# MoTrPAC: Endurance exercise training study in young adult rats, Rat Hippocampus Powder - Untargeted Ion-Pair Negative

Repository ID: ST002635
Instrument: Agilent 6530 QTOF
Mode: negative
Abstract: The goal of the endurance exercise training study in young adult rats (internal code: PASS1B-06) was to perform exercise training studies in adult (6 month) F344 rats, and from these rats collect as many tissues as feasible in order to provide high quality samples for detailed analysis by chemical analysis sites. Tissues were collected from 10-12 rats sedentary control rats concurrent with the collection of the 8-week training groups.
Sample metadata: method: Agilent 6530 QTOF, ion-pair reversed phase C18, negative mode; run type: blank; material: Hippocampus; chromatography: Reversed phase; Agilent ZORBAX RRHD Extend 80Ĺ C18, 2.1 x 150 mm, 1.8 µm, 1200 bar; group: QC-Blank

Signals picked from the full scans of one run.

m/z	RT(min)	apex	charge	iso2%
907.048	13.31	1.5e3	-	-
620.038	13.31	1.4e3	-	-
712.028	13.31	1.3e3	-	-
724.037	13.31	1.3e3	-	-
455.012	13.31	1.3e3	-	-
746.038	13.31	1.2e3	-	-
516.967	13.31	1.0e3	-	-
836.051	13.31	9.3e2	-	-
576.025	13.31	9.1e2	-	-
575.032	13.33	2.1e3	-	-
827.037	13.33	2.0e3	-	-
547.015	13.33	1.9e3	-	-
474.990	13.33	1.8e3	-	-
706.045	13.33	1.6e3	-	-
736.050	13.33	1.6e3	-	-
640.037	13.33	1.6e3	-	-
477.952	13.33	1.6e3	-	-
509.021	13.33	1.5e3	-	-
463.013	13.33	1.5e3	-	-
547.053	13.33	1.5e3	-	-
891.047	13.33	1.5e3	-	-
871.043	13.33	1.4e3	-	-
893.054	13.33	1.4e3	-	-
903.059	13.33	1.3e3	-	-
806.039	13.33	1.3e3	-	-
792.057	13.33	1.2e3	-	-
852.057	13.33	1.2e3	-	-
578.033	13.33	1.1e3	-	-
984.998	13.33	1.0e3	-	-
532.018	13.33	9.9e2	-	-
951.039	13.33	9.7e2	-	-
439.012	13.33	9.3e2	-	-
225.994	13.33	8.1e2	-	-
632.025	13.34	1.8e3	-	-
660.039	13.34	1.7e3	-	-
859.047	13.34	1.6e3	-	-
881.059	13.34	1.6e3	1	-
700.035	13.34	1.6e3	-	-
897.051	13.34	1.6e3	-	-
513.015	13.34	1.5e3	-	-
543.025	13.34	1.4e3	-	-
702.044	13.34	1.4e3	-	-
539.023	13.34	1.4e3	-	-
515.028	13.34	1.3e3	-	-
754.044	13.34	1.3e3	-	-
913.057	13.34	1.2e3	-	-
854.041	13.34	1.1e3	-	-
429.013	13.34	1.0e3	-	-
982.026	13.34	9.4e2	-	-
485.008	13.34	8.3e2	-	-
538.017	13.34	8.3e2	-	-
973.056	13.34	8.0e2	-	-
594.026	13.36	2.1e3	-	-
635.027	13.36	2.0e3	-	-
561.021	13.36	1.9e3	-	-
541.012	13.36	1.9e3	-	-
909.053	13.36	1.6e3	-	-
648.041	13.36	1.6e3	-	-
662.045	13.36	1.6e3	-	-
525.017	13.36	1.6e3	-	-
668.050	13.36	1.5e3	-	-
919.051	13.36	1.3e3	-	-
531.014	13.36	1.3e3	-	-
911.050	13.36	1.3e3	-	-
862.049	13.36	1.3e3	-	-
915.048	13.36	1.3e3	-	-
856.048	13.36	1.2e3	-	-
947.052	13.36	1.2e3	-	-
654.033	13.36	1.2e3	-	-
955.060	13.36	1.2e3	-	-
818.046	13.36	1.2e3	-	-
608.023	13.36	1.1e3	-	-
688.036	13.36	1.1e3	-	-
503.012	13.36	1.1e3	-	-
923.055	13.36	1.0e3	-	-
939.058	13.36	1.0e3	-	-
461.007	13.36	7.5e2	-	-
975.049	13.36	7.5e2	-	-
851.042	13.38	1.9e3	-	-
782.043	13.38	1.8e3	-	-
863.051	13.38	1.7e3	1	-
718.043	13.38	1.7e3	-	-
834.045	13.38	1.3e3	-	-
824.045	13.38	1.3e3	-	-
917.052	13.38	1.2e3	-	-
280.159	13.38	1.2e3	-	-
844.054	13.38	1.1e3	-	-
879.054	13.39	2.0e3	-	-
871.055	13.39	1.9e3	-	-
857.048	13.39	1.7e3	-	-
305.023	13.39	1.7e3	-	-
889.054	13.39	1.5e3	-	-
790.045	13.39	1.4e3	-	-
925.049	13.39	1.3e3	-	-
893.049	13.39	1.3e3	-	-
622.035	13.39	1.1e3	-	-
917.063	13.39	1.0e3	-	-
495.020	13.39	9.2e2	-	-
886.050	13.39	9.1e2	-	-
477.009	13.39	8.4e2	-	-
225.926	13.39	7.5e2	-	-
607.034	13.41	2.0e3	-	-
889.043	13.41	1.7e3	-	-
636.019	13.41	1.7e3	-	-
666.037	13.41	1.6e3	-	-
523.008	13.41	1.6e3	-	-
730.039	13.41	1.6e3	-	-
535.018	13.41	1.3e3	-	-
838.062	13.41	1.3e3	-	-
491.000	13.41	1.2e3	-	-
883.054	13.43	1.6e3	-	-
875.050	13.43	1.5e3	-	-
926.077	13.43	9.3e2	-	-
442.293	13.43	7.7e2	-	-
985.055	13.43	7.6e2	-	-
656.046	13.44	1.6e3	-	-
652.020	13.44	1.4e3	-	-
501.023	13.44	1.3e3	-	-
901.054	13.46	1.4e3	-	-
585.327	13.46	8.9e2	-	-
563.020	13.48	2.1e3	-	-
533.007	13.48	1.7e3	-	-
808.052	13.48	1.6e3	-	-
610.032	13.48	1.4e3	-	-
616.033	13.48	1.4e3	-	-
933.066	13.48	1.1e3	1	-
840.049	13.48	1.0e3	-	-
879.061	13.49	1.7e3	-	-
746.052	13.49	1.5e3	-	-
824.057	13.49	1.4e3	-	-
921.056	13.49	1.1e3	-	-
856.050	13.49	1.1e3	-	-
552.016	13.49	8.1e2	-	-
1039.024	13.49	7.9e2	-	-
573.016	13.51	1.8e3	-	-
863.063	13.51	1.8e3	-	-
589.031	13.51	1.7e3	-	-
698.049	13.51	1.6e3	-	-
738.052	13.51	1.6e3	-	-
877.064	13.51	1.5e3	-	-
913.062	13.51	1.4e3	-	-
915.068	13.51	1.3e3	-	-
606.018	13.51	1.2e3	-	-
906.058	13.51	1.1e3	-	-
846.046	13.51	1.1e3	-	-
941.066	13.51	1.0e3	-	-
618.030	13.51	1.0e3	-	-
578.029	13.51	8.7e2	-	-
499.010	13.51	8.4e2	-	-
489.012	13.51	8.1e2	-	-
865.055	13.53	2.0e3	-	-
843.054	13.53	2.0e3	-	-
851.058	13.53	2.0e3	-	-
847.055	13.53	1.8e3	1	-
706.047	13.53	1.8e3	-	-
575.019	13.53	1.7e3	-	-
891.060	13.53	1.5e3	-	-
622.027	13.53	1.0e3	-	-
483.006	13.53	8.8e2	-	-
477.016	13.53	8.0e2	-	-
720.043	13.54	2.0e3	-	-
710.043	13.54	2.0e3	-	-
648.037	13.54	1.9e3	-	-
855.058	13.54	1.9e3	-	-
716.045	13.54	1.9e3	-	-
692.033	13.54	1.8e3	-	-
537.016	13.54	1.6e3	-	-
607.028	13.54	1.6e3	-	-
602.036	13.54	1.3e3	-	-
612.038	13.54	1.2e3	-	-
886.075	13.54	1.0e3	-	-
945.054	13.54	9.8e2	-	-
957.061	13.54	9.5e2	-	-
926.060	13.54	8.7e2	-	-
910.054	13.54	8.5e2	-	-
613.023	13.56	2.1e3	-	-
766.049	13.56	2.1e3	-	-
839.051	13.56	2.1e3	1	-
672.042	13.56	2.0e3	-	-
690.039	13.56	2.0e3	-	-
702.034	13.56	1.8e3	-	-
620.034	13.56	1.7e3	-	-
694.039	13.56	1.6e3	-	-
656.035	13.56	1.6e3	-	-
377.190	13.56	1.5e3	-	-
784.055	13.56	1.5e3	-	-
870.063	13.56	1.4e3	-	-
513.007	13.56	1.3e3	-	-
614.018	13.56	1.2e3	-	-
943.087	13.56	1.1e3	-	-
890.061	13.56	1.0e3	-	-
539.012	13.56	9.7e2	-	-
487.006	13.56	9.1e2	-	-
582.021	13.56	9.0e2	-	-
928.067	13.56	8.3e2	-	-
770.050	13.58	1.6e3	-	-
638.032	13.58	1.5e3	-	-
732.041	13.58	1.5e3	-	-
860.067	13.58	1.5e3	-	-
636.029	13.58	1.5e3	-	-
814.053	13.58	1.5e3	-	-
535.007	13.58	1.4e3	-	-
913.051	13.58	1.3e3	-	-
844.061	13.58	1.3e3	-	-
939.076	13.58	1.3e3	-	-
594.023	13.58	1.2e3	-	-
642.039	13.58	1.2e3	-	-
604.030	13.58	8.9e2	-	-
967.061	13.58	8.4e2	-	-
881.050	13.59	1.8e3	-	-
565.013	13.59	1.7e3	-	-
642.028	13.59	1.6e3	-	-
644.033	13.59	1.6e3	-	-
585.012	13.59	1.6e3	-	-
515.014	13.59	1.4e3	-	-
576.023	13.59	1.1e3	-	-
906.070	13.59	1.1e3	-	-
936.059	13.59	7.5e2	-	-
720.036	13.61	2.0e3	-	-
781.037	13.61	2.0e3	-	-
724.042	13.61	1.9e3	-	-
505.012	13.61	1.7e3	-	-
712.038	13.61	1.6e3	-	-
561.016	13.61	1.6e3	-	-
700.042	13.61	1.6e3	-	-
850.053	13.61	1.3e3	-	-
900.076	13.61	1.1e3	-	-
954.044	13.61	1.0e3	-	-
912.061	13.61	8.7e2	-	-
702.045	13.63	2.0e3	-	-
832.063	13.63	2.0e3	-	-
734.048	13.63	2.0e3	-	-
599.019	13.63	1.9e3	-	-
635.032	13.63	1.9e3	-	-
554.009	13.63	1.9e3	-	-
845.047	13.63	1.9e3	-	-
838.048	13.63	1.6e3	-	-
816.051	13.63	1.5e3	-	-
856.058	13.63	1.4e3	-	-
921.067	13.63	1.4e3	-	-
618.014	13.63	1.3e3	-	-
654.035	13.63	1.3e3	-	-
882.069	13.63	1.2e3	-	-
531.011	13.63	1.2e3	-	-
894.059	13.63	1.1e3	-	-
888.076	13.63	9.3e2	-	-
833.048	13.64	2.0e3	-	-
722.045	13.64	1.9e3	-	-
784.047	13.64	1.8e3	-	-
686.035	13.64	1.7e3	-	-
782.055	13.64	1.7e3	-	-
866.063	13.64	1.6e3	-	-
772.046	13.64	1.6e3	-	-
898.061	13.64	1.1e3	-	-
862.076	13.64	1.1e3	-	-
553.011	13.64	1.1e3	-	-
991.063	13.64	8.7e2	-	-
670.038	13.66	1.6e3	-	-
591.011	13.66	1.5e3	-	-
567.011	13.66	1.4e3	-	-
575.026	13.66	1.3e3	-	-
526.163	13.66	1.3e3	-	-
830.064	13.66	1.3e3	-	-
872.050	13.66	1.2e3	-	-
614.031	13.66	1.2e3	-	-
914.058	13.66	9.4e2	-	-
649.027	13.68	2.0e3	-	-
754.039	13.68	1.5e3	-	-
650.022	13.68	1.5e3	-	-
430.292	13.68	1.5e3	-	-
682.040	13.68	1.1e3	-	-
872.065	13.68	9.6e2	-	-
601.014	13.69	1.9e3	-	-
746.043	13.69	1.9e3	-	-
776.048	13.69	1.8e3	-	-
778.044	13.69	1.7e3	-	-
758.045	13.69	1.7e3	-	-
381.166	13.69	1.6e3	-	-
573.005	13.69	1.4e3	-	-
889.060	13.69	1.3e3	-	-
848.068	13.69	1.3e3	-	-
670.026	13.69	1.3e3	-	-
874.063	13.69	1.3e3	-	-
630.031	13.69	1.2e3	-	-
612.027	13.69	1.2e3	-	-
559.010	13.69	1.1e3	-	-
523.005	13.69	1.0e3	-	-
606.009	13.69	1.0e3	-	-
905.063	13.69	9.8e2	-	-
610.029	13.69	9.8e2	-	-
543.008	13.69	9.1e2	-	-
584.025	13.69	8.8e2	-	-
509.005	13.69	8.3e2	-	-
653.029	13.71	2.1e3	-	-
834.054	13.71	2.1e3	-	-
750.050	13.71	1.9e3	-	-
569.017	13.71	1.9e3	-	-
825.048	13.71	1.8e3	-	-
690.048	13.71	1.7e3	-	-
849.062	13.71	1.6e3	-	-
859.061	13.71	1.6e3	-	-
774.042	13.71	1.6e3	-	-
840.044	13.71	1.5e3	-	-
812.046	13.71	1.4e3	-	-
63.993	13.71	1.3e3	-	-
636.019	13.71	1.3e3	-	-
886.060	13.71	1.2e3	-	-
896.078	13.71	1.1e3	-	-
527.014	13.71	1.1e3	-	-
738.038	13.73	1.7e3	-	-
500.249	13.73	1.6e3	-	-
854.058	13.73	1.6e3	-	-
625.023	13.73	1.5e3	-	-
571.019	13.73	1.5e3	-	-
100.934	13.73	1.4e3	-	-
736.043	13.73	1.4e3	-	-
652.028	13.73	1.3e3	-	-
878.060	13.73	1.2e3	-	-
884.066	13.73	1.1e3	-	-
640.039	13.73	8.4e2	-	-
1039.237	13.73	7.5e2	-	-
788.055	13.74	1.8e3	-	-
818.059	13.74	1.7e3	-	-
828.053	13.74	1.6e3	-	-
820.061	13.74	1.5e3	-	-
800.050	13.74	1.5e3	-	-
554.007	13.74	1.3e3	-	-
545.012	13.74	1.2e3	-	-
632.030	13.74	1.2e3	-	-
937.054	13.74	9.9e2	-	-
982.032	13.74	9.3e2	-	-
979.050	13.74	8.3e2	-	-
926.076	13.74	8.0e2	-	-
780.048	13.76	1.9e3	-	-
824.054	13.76	1.7e3	-	-
802.058	13.76	1.7e3	-	-
728.034	13.76	1.6e3	-	-
399.323	13.76	1.3e3	-	-
596.008	13.76	1.2e3	-	-
828.041	13.76	1.2e3	-	-
852.045	13.76	1.2e3	-	-
866.068	13.76	1.0e3	-	-
908.064	13.76	9.5e2	-	-
759.033	13.78	1.8e3	-	-
615.009	13.78	1.5e3	-	-
716.035	13.78	1.5e3	-	-
603.011	13.78	1.4e3	-	-
638.021	13.78	1.3e3	-	-
836.050	13.78	1.1e3	-	-
644.024	13.78	1.1e3	-	-
445.303	13.78	1.1e3	-	-
700.029	13.78	1.0e3	-	-
914.077	13.78	9.6e2	-	-
973.053	13.78	7.4e2	-	-
790.046	13.79	2.0e3	-	-
665.020	13.79	1.6e3	-	-
732.048	13.79	1.6e3	-	-
760.031	13.79	1.6e3	-	-
784.048	13.79	1.5e3	-	-
792.048	13.79	1.4e3	-	-
888.067	13.79	9.8e2	-	-
712.411	13.79	7.9e2	-	-
830.056	13.81	1.8e3	1	71
754.055	13.81	1.4e3	-	-
595.997	13.81	1.3e3	-	-
556.988	13.81	1.2e3	-	-
848.065	13.81	9.7e2	-	-
898.056	13.81	8.3e2	-	-
1151.049	13.81	8.0e2	-	-
787.056	13.83	1.6e3	-	-
797.042	13.83	1.5e3	-	-
741.032	13.83	1.5e3	-	-
865.042	13.83	1.3e3	-	-
844.069	13.83	1.2e3	-	-
860.052	13.83	1.2e3	-	-
915.055	13.83	1.2e3	-	-
890.059	13.83	9.4e2	-	-
987.056	13.83	8.5e2	-	-
705.027	13.84	1.7e3	-	-
838.052	13.84	1.2e3	-	-
876.070	13.86	1.1e3	-	-
780.042	13.86	1.1e3	-	-
1077.043	13.86	9.9e2	-	-
867.057	13.86	8.5e2	-	-
757.033	13.88	1.5e3	-	-
730.028	13.88	1.5e3	-	-
709.035	13.88	1.2e3	-	-
514.359	13.88	1.2e3	-	-
1193.045	13.88	1.1e3	-	-
1079.045	13.88	1.0e3	-	-
829.047	13.88	1.0e3	-	-
658.036	13.88	9.7e2	-	-
477.952	13.88	9.1e2	-	-
905.039	13.88	8.7e2	-	-
731.024	13.89	1.4e3	-	-
754.046	13.89	1.4e3	-	-
738.029	13.89	1.3e3	-	-
776.035	13.89	1.2e3	-	-
860.066	13.89	9.7e2	-	-
819.036	13.89	9.3e2	-	-
